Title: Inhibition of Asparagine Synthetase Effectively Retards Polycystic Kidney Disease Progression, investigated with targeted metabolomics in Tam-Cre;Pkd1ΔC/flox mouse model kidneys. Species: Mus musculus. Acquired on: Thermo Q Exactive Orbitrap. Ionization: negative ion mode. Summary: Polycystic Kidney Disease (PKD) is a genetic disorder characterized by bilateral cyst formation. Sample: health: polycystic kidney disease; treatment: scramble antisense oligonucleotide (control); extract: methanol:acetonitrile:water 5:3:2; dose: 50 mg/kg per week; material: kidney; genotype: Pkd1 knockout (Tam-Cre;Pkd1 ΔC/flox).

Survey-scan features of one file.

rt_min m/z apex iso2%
0.68 376.870 1.2e7 -
0.68 454.798 9.9e6 -
0.68 460.792 9.2e6 -
0.68 378.885 7.8e6 -
0.68 378.868 5.6e6 -
0.68 178.067 5.1e6 -
0.68 128.035 3.9e6 -
0.68 267.073 3.9e6 -
0.68 178.051 3.8e6 -
0.68 538.799 3.8e6 -
0.68 185.075 3.8e6 -
0.68 212.002 3.5e6 -
0.68 540.797 3.5e6 -
0.68 326.111 3.4e6 -
0.68 173.009 3.1e6 -
0.68 80.917 3.0e6 -
0.68 312.095 2.6e6 -
0.68 130.087 2.3e6 -
0.68 242.065 2.3e6 -
0.68 99.009 2.2e6 -
0.68 524.784 2.2e6 -
0.68 526.782 2.2e6 -
0.68 144.067 1.8e6 -
0.68 158.082 1.7e6 -
0.68 188.093 1.6e6 -
0.68 129.019 1.6e6 -
0.68 135.031 1.6e6 -
0.68 116.072 1.6e6 -
0.68 160.062 1.5e6 -
0.68 266.089 1.4e6 -
0.68 111.020 1.4e6 -
0.68 205.035 1.3e6 -
0.68 228.049 1.3e6 -
0.68 536.801 1.3e6 -
0.68 134.047 1.3e6 -
0.68 212.090 1.3e6 -
0.68 198.075 1.2e6 -
0.68 542.795 1.1e6 -
0.68 259.130 1.1e6 -
0.68 622.800 1.1e6 -
